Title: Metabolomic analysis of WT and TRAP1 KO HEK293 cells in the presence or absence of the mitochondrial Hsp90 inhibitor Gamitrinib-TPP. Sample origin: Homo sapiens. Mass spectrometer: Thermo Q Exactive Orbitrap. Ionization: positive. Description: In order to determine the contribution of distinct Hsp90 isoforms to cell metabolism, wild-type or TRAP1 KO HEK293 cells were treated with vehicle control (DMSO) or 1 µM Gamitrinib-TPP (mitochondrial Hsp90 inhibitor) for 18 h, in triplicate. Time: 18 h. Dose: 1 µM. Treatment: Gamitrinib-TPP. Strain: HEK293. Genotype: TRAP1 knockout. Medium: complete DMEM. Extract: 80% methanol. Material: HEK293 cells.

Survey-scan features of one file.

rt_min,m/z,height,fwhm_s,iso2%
0.32,115.123,4.4e4,31,-
0.32,152.071,3.6e4,12,-
0.54,117.115,1.4e4,29,-
0.56,152.071,3.8e4,11,-
1.12,152.071,3.6e4,29,-
1.14,199.001,1.3e4,59,-
1.26,242.223,5.6e4,33,-
1.28,185.117,1.3e4,36,-
1.32,114.128,3.2e4,29,-
1.34,175.123,1.7e4,36,-
1.52,127.073,2.0e5,9,-
1.52,150.077,1.8e4,24,-
1.52,149.082,1.7e4,66,-
1.52,122.071,1.5e4,24,-
1.52,97.051,1.4e4,63,-
1.52,129.041,1.4e4,38,-
1.52,137.082,1.3e4,56,-
1.61,146.165,1.3e4,43,-
1.66,647.459,1.6e4,35,-
1.79,168.946,2.0e4,71,-
1.79,161.107,1.7e4,32,-
1.81,115.123,3.1e4,47,-
1.90,222.005,1.6e4,36,-
1.95,663.453,1.5e5,13,13
1.95,638.337,8.7e4,10,-
1.95,152.071,3.7e4,64,-
1.95,621.310,3.0e4,12,-
1.95,75.100,2.8e4,35,-
1.95,684.203,2.3e4,9,-
1.97,654.332,4.4e4,10,-
1.97,548.300,1.7e4,6,-
1.97,759.222,1.7e4,6,-
1.97,103.106,1.6e4,20,-
1.99,103.075,6.7e4,6,-
1.99,452.321,6.3e4,11,-
1.99,688.447,3.2e4,11,-
1.99,420.332,3.0e4,16,-
1.99,702.463,2.4e4,13,-
1.99,685.435,2.1e4,5,-
2.01,556.369,1.8e5,11,-
2.01,600.395,1.8e5,11,-
2.01,644.421,8.9e4,13,-
2.01,512.343,8.8e4,11,-
2.01,614.410,6.5e4,10,-
2.01,658.437,5.8e4,11,-
2.01,616.390,4.1e4,11,-
2.01,674.431,3.2e4,11,-
2.01,570.385,2.7e4,6,-
2.01,620.436,2.5e4,10,-
2.01,133.063,2.2e4,13,-
2.01,354.335,2.1e4,18,-
2.01,526.432,1.7e4,11,-
2.01,416.268,1.4e4,8,-
2.03,454.301,1.8e5,11,-
2.03,472.348,1.3e5,11,-
2.03,630.406,1.0e5,11,-
2.03,398.311,7.5e4,10,-
2.03,806.569,6.8e4,11,-
2.03,414.306,6.5e4,14,-
2.03,343.212,5.6e4,11,-
2.03,337.258,5.1e4,10,-
2.03,101.095,4.0e4,9,-
2.03,410.347,4.0e4,13,-
2.03,576.410,3.5e4,10,-
2.03,488.358,3.3e4,9,-
2.03,532.384,3.1e4,10,-
2.03,422.348,3.1e4,10,-
2.03,427.303,3.0e4,10,-
2.03,399.250,2.4e4,13,-
2.03,389.251,2.4e4,10,-
2.03,410.275,2.4e4,14,-
2.03,474.285,2.3e4,11,-
2.03,644.494,2.2e4,6,-
2.03,468.389,2.1e4,14,-
2.03,752.516,2.0e4,6,-
2.03,381.298,1.7e4,5,-
2.05,782.569,2.2e5,13,-
2.05,375.214,1.6e5,10,-
2.05,784.584,1.6e5,14,-
2.05,572.364,1.2e5,11,-
2.05,103.075,9.7e4,10,-
2.05,514.322,8.8e4,11,-
2.05,175.133,7.3e4,13,-
2.05,746.568,7.1e4,13,-
2.05,780.553,6.9e4,15,-
2.05,88.569,5.4e4,14,-
2.05,488.301,4.9e4,13,-
2.05,395.311,4.9e4,9,-
2.05,458.234,4.6e4,13,-
2.05,455.334,4.4e4,11,-
2.05,460.269,3.9e4,10,-
2.05,768.589,3.8e4,10,-
2.05,794.604,3.7e4,11,-
2.05,322.222,3.6e4,7,-
2.05,836.614,2.9e4,11,-
2.05,321.191,2.7e4,9,-
2.05,754.536,2.5e4,13,-
2.05,750.542,2.3e4,11,-
2.05,724.526,2.3e4,11,-
2.05,482.405,2.2e4,14,-
2.05,558.348,2.1e4,11,-
2.07,808.585,1.8e5,14,-
2.07,281.138,1.4e5,13,-
2.07,310.259,1.1e5,13,-
2.07,730.538,1.1e5,11,-
2.07,368.228,9.6e4,11,-
2.07,352.233,7.2e4,13,-
2.07,119.085,6.7e4,7,-
2.07,772.584,4.8e4,14,-
2.07,744.553,4.7e4,13,-
2.07,450.379,3.9e4,11,-
2.07,792.589,3.7e4,10,-
2.07,79.990,3.7e4,33,-
2.07,832.584,3.6e4,13,-
2.07,187.096,3.4e4,14,-
2.07,834.599,3.1e4,13,-
2.07,446.253,2.6e4,11,-
2.07,706.537,2.3e4,10,-
2.07,746.604,2.3e4,9,-
2.07,770.567,2.1e4,13,-
2.07,518.275,2.1e4,9,-
2.07,614.483,2.1e4,11,-
2.07,397.201,2.0e4,10,-
2.07,380.337,2.0e4,22,-
2.07,904.590,2.0e4,15,-
2.07,740.521,2.0e4,7,-
2.07,512.415,2.0e4,10,-
2.09,404.220,8.6e4,13,-
2.09,756.553,6.4e4,13,-
2.09,135.080,6.3e4,13,-
2.09,563.307,3.9e4,11,-
2.09,165.091,3.8e4,16,-
2.09,704.522,3.5e4,14,-
2.09,766.536,3.2e4,11,-
2.09,718.537,3.0e4,15,-
2.09,428.322,2.9e4,11,-
2.09,766.573,2.8e4,10,-
2.09,568.263,2.7e4,9,-
2.09,424.363,2.4e4,15,-
2.09,129.054,2.1e4,23,-
2.09,744.589,2.1e4,10,-
2.09,502.280,2.0e4,6,-
2.09,299.149,1.8e4,9,-
2.09,409.162,1.8e4,9,-
2.09,277.164,1.6e4,9,-
2.09,201.112,1.5e4,11,-
2.11,387.193,1.4e5,13,-
2.11,387.180,9.4e4,13,-
2.11,263.149,7.0e4,10,-
2.11,294.191,6.2e4,11,-
2.11,256.191,4.1e4,14,-
2.11,370.280,3.7e4,15,-
2.11,211.144,2.6e4,20,-
2.11,260.186,2.1e4,11,-
2.11,294.227,1.9e4,8,-
2.11,804.551,1.7e4,8,-
2.14,404.207,1.5e5,14,-
2.14,284.186,1.3e5,14,-
2.14,280.175,1.1e5,11,-
2.14,768.551,3.2e4,14,-
2.14,313.212,2.1e4,15,-
2.16,326.254,4.2e4,15,-
2.16,123.080,2.2e4,23,-
2.16,295.211,1.8e4,12,-
2.16,905.594,1.3e4,10,-
2.18,316.212,1.3e5,13,-
2.18,356.265,3.7e4,13,-
2.18,244.227,2.5e4,13,-
2.18,267.159,1.6e4,13,-
2.18,122.060,1.6e4,81,-
2.18,485.358,1.5e4,8,-
2.18,414.285,1.5e4,10,-
2.18,284.331,1.3e4,21,-
2.20,703.574,5.8e4,21,-
2.20,312.238,5.7e4,12,-
2.20,252.159,2.5e4,12,-
2.20,183.102,1.5e4,25,-
2.20,174.113,1.4e4,17,-
2.20,214.180,1.3e4,9,-
2.22,298.222,1.6e5,10,-
2.22,342.249,3.4e4,12,-
2.22,268.212,3.1e4,12,-
2.22,192.138,1.8e4,25,-
2.22,128.045,1.8e4,199,-
2.22,198.185,1.6e4,14,-
2.22,229.199,1.5e4,49,-
2.22,153.091,1.4e4,181,-
2.22,191.164,1.3e4,6,-
2.24,207.159,5.0e4,12,-
2.24,309.227,2.8e4,12,-
2.24,279.093,2.7e4,21,-
2.24,224.186,2.7e4,10,-
2.24,701.559,2.3e4,16,-
2.24,99.048,1.7e4,14,-
2.24,167.107,1.6e4,21,-
2.24,328.233,1.5e4,14,-
2.24,190.107,1.3e4,30,-
2.24,169.086,1.3e4,53,-
2.24,194.093,1.3e4,12,-
2.24,157.086,1.3e4,29,-
2.26,237.170,1.1e5,10,-
2.26,178.036,2.8e4,12,-
2.26,281.196,2.5e4,12,-
2.26,238.120,2.4e4,10,-
2.26,188.176,1.9e4,26,-
2.26,170.154,1.7e4,56,-
2.26,226.144,1.6e4,8,-
2.29,254.196,7.7e4,10,-
2.29,251.185,6.8e4,14,-
2.29,250.178,2.4e4,45,-
2.29,259.152,2.1e4,6,-
2.29,244.097,1.6e4,7,-
2.29,696.438,1.6e4,12,-
2.29,376.897,1.5e4,7,-
2.29,255.159,1.5e4,9,-
2.31,238.144,1.2e5,12,-
2.31,193.144,4.8e4,21,-
2.31,273.091,2.8e4,14,-
2.31,284.207,2.3e4,14,-
2.31,304.284,2.2e4,16,-
2.31,210.170,1.6e4,20,-
2.31,399.247,1.6e4,9,-
2.31,181.122,1.5e4,10,-
2.31,629.385,1.3e4,13,-
2.33,240.180,4.5e4,10,-
2.33,716.435,2.3e4,16,-
2.33,225.196,2.2e4,26,-
2.33,260.168,2.1e4,10,-
2.35,98.938,6.3e4,16,-
2.35,223.154,5.0e4,12,-
2.35,650.396,4.2e4,18,-
2.35,672.409,4.1e4,16,-
2.35,692.406,1.9e4,13,-
2.35,290.160,1.3e4,10,-
2.37,584.356,4.2e4,17,-
2.37,694.421,4.2e4,9,-
2.37,608.385,3.7e4,14,-
2.37,99.049,3.5e4,14,-
2.37,98.936,2.9e4,18,-
2.37,652.411,2.4e4,14,-
2.37,217.105,1.3e4,18,-
2.39,606.369,5.8e4,14,-
2.39,628.382,5.5e4,18,-
2.39,179.128,5.3e4,9,-
2.39,170.129,4.9e4,37,-
2.39,564.359,4.5e4,14,-
2.39,604.353,3.0e4,14,-
2.39,648.380,2.8e4,14,-
2.39,522.356,2.0e4,21,-
2.39,258.279,1.9e4,19,-
2.39,540.832,1.8e4,20,-
2.42,246.152,4.2e4,12,-
2.42,562.343,3.4e4,21,-
2.42,196.154,2.9e4,9,-
2.42,672.910,2.7e4,18,-
2.42,518.317,2.5e4,19,-
2.42,738.447,1.9e4,13,-
2.42,216.196,1.6e4,12,-
2.44,152.107,1.9e5,11,-
2.44,520.333,7.4e4,12,-
2.44,179.064,4.9e4,15,-
2.44,560.328,2.6e4,16,-
2.44,134.096,2.6e4,12,-
2.44,196.133,2.5e4,13,-
2.44,584.858,2.2e4,21,-
2.46,922.476,1.7e5,17,22
2.46,476.306,9.3e4,12,-
2.46,516.301,2.7e4,13,-
2.46,496.304,1.4e4,21,-
2.48,432.280,1.2e5,12,-
2.48,540.330,2.8e4,19,-
2.48,472.275,1.8e4,12,-
2.48,906.444,1.4e4,16,-
2.50,230.248,1.6e5,16,-
2.50,388.254,1.3e5,13,-
2.50,496.340,2.5e4,19,-
2.50,308.206,1.6e4,9,-
2.50,412.254,1.6e4,9,-
2.50,232.136,1.5e4,7,-
2.53,121.974,2.3e4,224,-
2.53,332.331,1.9e4,25,-
2.55,345.275,2.0e4,13,-
2.55,198.128,2.0e4,15,-
2.57,344.228,1.7e5,12,-
2.57,327.201,1.6e4,11,-
2.57,494.324,1.3e4,13,-
2.59,368.228,3.5e4,13,-
2.59,265.129,1.6e4,13,-
2.64,300.202,1.3e5,12,-
2.64,283.175,4.7e4,12,-
2.66,196.097,1.7e4,13,-
2.68,343.295,8.9e4,17,-
2.68,324.202,5.4e4,12,-
2.68,186.113,3.9e4,13,-
2.68,115.050,1.6e4,254,-
2.71,272.131,8.2e4,11,-
2.71,304.300,1.6e4,28,-
2.71,261.131,1.5e4,13,-
2.75,239.149,1.4e5,11,-
2.75,256.175,1.2e5,12,-
2.75,114.087,2.3e4,29,-
2.77,100.076,1.8e5,21,-
2.77,331.205,2.4e4,12,-
2.77,134.071,1.9e4,43,-
2.77,240.232,1.6e4,17,-
2.77,246.243,1.4e4,239,-
2.77,487.280,1.3e4,16,-
2.80,114.087,4.1e4,8,-
2.80,284.149,1.5e4,5,-
2.80,214.143,1.4e4,46,-
2.82,144.048,5.5e4,11,-
2.82,204.105,4.6e4,11,-
2.82,174.149,2.9e4,17,-
2.82,455.254,2.6e4,19,-
2.82,142.061,1.8e4,66,-
2.82,79.054,1.7e4,12,-
2.84,115.088,2.7e4,13,-
2.84,96.081,2.1e4,12,-
2.84,280.175,1.3e4,19,-
2.86,155.118,1.3e5,16,8
2.86,310.186,3.4e4,11,-
2.86,265.112,2.9e4,15,-
2.86,517.330,1.9e4,19,-
2.86,235.098,1.7e4,17,-
2.88,217.104,5.2e4,9,-
2.88,146.926,1.3e4,30,-
2.91,212.149,6.4e4,11,-
2.93,252.123,1.6e5,12,-
2.93,203.008,3.8e4,9,-
2.93,239.079,2.8e4,9,-
2.93,284.331,1.3e4,200,-
2.93,162.951,1.3e4,27,-
2.93,206.118,1.3e4,9,-
2.95,244.034,6.3e4,9,-
2.95,172.097,5.2e4,11,-
2.97,353.048,2.8e4,9,-
3.02,150.055,2.2e4,12,-
3.04,249.134,2.8e4,12,-
3.04,266.160,1.7e4,8,-
3.04,182.081,1.5e4,11,-
3.04,240.121,1.3e4,5,-
3.06,172.133,1.0e5,12,-
3.06,134.081,4.3e4,7,-
3.06,279.170,3.5e4,11,-
3.06,271.115,2.1e4,7,-
3.09,353.122,3.4e4,20,39
3.11,244.191,1.9e5,7,-
3.11,173.078,1.9e5,7,-
3.11,168.123,1.8e5,7,-
3.11,226.180,1.3e5,7,-
3.11,266.173,8.5e4,7,-
3.11,225.135,8.4e4,7,-
3.11,236.095,7.9e4,7,-
3.11,245.186,6.1e4,5,-
3.11,361.171,5.6e4,24,-
3.11,190.090,5.6e4,5,-
3.11,198.185,1.5e4,15,-
3.11,200.128,1.4e4,65,-
3.13,169.134,4.9e4,8,-
3.13,288.217,4.0e4,7,-
3.15,153.063,3.0e4,8,-
3.15,230.175,2.5e4,11,-
3.15,104.107,2.1e4,131,-
3.15,450.321,1.8e4,8,-
3.15,124.092,1.8e4,8,-
3.15,212.165,1.7e4,9,-
3.15,376.897,1.5e4,269,-
3.15,189.113,1.3e4,89,-
3.17,125.084,3.7e4,9,-
3.17,174.938,1.7e4,16,-
3.17,124.091,1.5e4,17,-
3.17,215.027,1.3e4,36,-
3.20,199.991,9.6e4,17,-
3.20,158.964,4.9e4,16,-
3.20,130.061,1.6e4,79,-
3.20,124.082,1.6e4,11,-
3.20,278.903,1.3e4,100,-
3.22,204.123,1.1e5,40,-
3.22,198.957,1.4e4,13,-
3.24,147.053,3.0e4,78,-
3.24,241.017,2.5e4,17,-
3.26,464.181,1.4e5,51,-
3.35,100.112,7.4e4,96,-
3.35,299.100,4.7e4,31,-
3.35,181.108,3.1e4,27,-
3.37,175.034,8.3e4,37,-
3.42,300.092,1.9e4,32,-
3.44,216.061,3.2e4,37,-
3.46,120.048,4.1e4,25,-
3.48,274.201,1.3e4,41,-
3.48,166.055,1.3e4,22,-
3.53,146.060,1.5e4,35,-
3.57,191.008,1.7e4,37,-
3.57,265.177,1.4e4,76,-
3.57,338.051,1.3e4,36,-
3.64,85.051,1.8e4,44,-
3.73,161.092,3.4e4,28,-
3.75,166.086,2.9e4,15,-
3.80,237.135,1.5e4,24,-
3.84,112.062,1.4e5,212,-
